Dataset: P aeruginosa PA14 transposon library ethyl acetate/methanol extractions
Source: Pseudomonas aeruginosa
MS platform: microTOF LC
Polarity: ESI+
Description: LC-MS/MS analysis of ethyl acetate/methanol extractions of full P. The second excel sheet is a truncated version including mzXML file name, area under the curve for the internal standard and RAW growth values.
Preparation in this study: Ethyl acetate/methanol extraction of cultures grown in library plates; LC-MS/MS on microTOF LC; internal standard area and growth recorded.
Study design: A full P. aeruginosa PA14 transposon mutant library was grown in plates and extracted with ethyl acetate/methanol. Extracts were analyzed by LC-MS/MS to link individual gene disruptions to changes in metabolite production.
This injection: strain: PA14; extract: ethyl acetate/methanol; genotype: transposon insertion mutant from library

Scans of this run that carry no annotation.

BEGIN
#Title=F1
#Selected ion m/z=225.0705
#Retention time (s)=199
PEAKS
208.0534/63; 207.0552/299; 197.0733/68; 180.0630/147; 179.0605/999
152.0476/55
END

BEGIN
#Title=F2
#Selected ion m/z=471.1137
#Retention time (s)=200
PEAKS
468.2249/71; 448.7096/74; 360.1527/80; 337.1499/77; 331.9851/55
324.7203/58; 304.1302/69; 248.9839/55; 248.0480/203; 247.0497/999
244.1648/228; 237.0316/102; 228.0990/58; 159.0628/74
END

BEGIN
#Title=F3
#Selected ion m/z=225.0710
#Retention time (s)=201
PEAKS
225.0677/190; 208.0636/72; 207.0571/248; 197.0697/73; 180.0643/125
179.0621/999; 152.0477/71; 130.0414/51
END

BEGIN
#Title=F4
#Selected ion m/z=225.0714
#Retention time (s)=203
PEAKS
208.0577/51; 207.0576/232; 197.0724/42; 180.0645/110; 179.0622/999
170.0611/53; 153.0452/59; 152.0501/75
END

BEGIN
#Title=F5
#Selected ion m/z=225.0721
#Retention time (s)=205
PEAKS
208.0586/47; 207.0576/315; 197.0706/52; 180.0640/108; 179.0629/999
153.0467/46; 152.0497/84
END

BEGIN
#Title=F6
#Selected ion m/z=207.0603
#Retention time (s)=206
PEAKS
198.0653/87; 197.0708/161; 180.0643/211; 179.0585/999; 178.0386/57
172.0598/59; 171.0542/62; 166.0680/59; 153.0461/67; 152.0547/156
146.0756/69; 130.0360/74; 120.0567/114
END

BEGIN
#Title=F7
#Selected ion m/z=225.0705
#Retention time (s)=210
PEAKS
225.0687/98; 207.0588/206; 197.0740/43; 180.0640/171; 179.0608/999
153.0453/70; 152.0503/46
END

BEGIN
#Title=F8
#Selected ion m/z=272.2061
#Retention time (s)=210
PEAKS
272.2033/999; 270.1848/407; 249.0347/64; 198.0949/107; 187.0981/66
185.0809/60; 184.0773/350; 175.0549/92; 173.0941/88; 172.0785/82
160.0721/105; 159.0688/485; 144.0489/62; 130.0623/103
END

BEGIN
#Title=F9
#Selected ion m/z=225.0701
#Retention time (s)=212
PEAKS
225.0662/232; 208.0577/101; 207.0597/267; 180.0657/167; 179.0607/999
171.0496/50; 170.0569/61; 152.0494/59
END

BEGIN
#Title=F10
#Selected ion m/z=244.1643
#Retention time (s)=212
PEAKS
242.1553/394; 226.1398/253; 187.0981/520; 184.0771/788; 176.0710/316
174.0554/260; 172.0779/999; 171.0663/281; 160.0776/415; 159.0698/788
146.0599/345; 133.0523/253; 128.0493/296; 102.0889/260
END

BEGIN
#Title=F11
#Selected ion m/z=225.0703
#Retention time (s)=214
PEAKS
225.0701/117; 208.0624/54; 207.0558/175; 198.0741/88; 197.0707/81
184.0715/65; 180.0659/274; 179.0628/999; 178.0467/54; 171.0412/56
170.0589/54; 153.0632/67; 152.0432/79; 131.9810/122
END

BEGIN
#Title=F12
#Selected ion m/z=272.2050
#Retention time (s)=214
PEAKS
270.1847/999; 240.1529/75; 224.1218/81; 210.1016/92; 203.0659/101
186.0931/193; 185.0844/562; 184.0750/599; 173.0794/118; 172.0795/288
160.0775/95; 159.8921/98; 159.0681/579; 148.8697/81
END
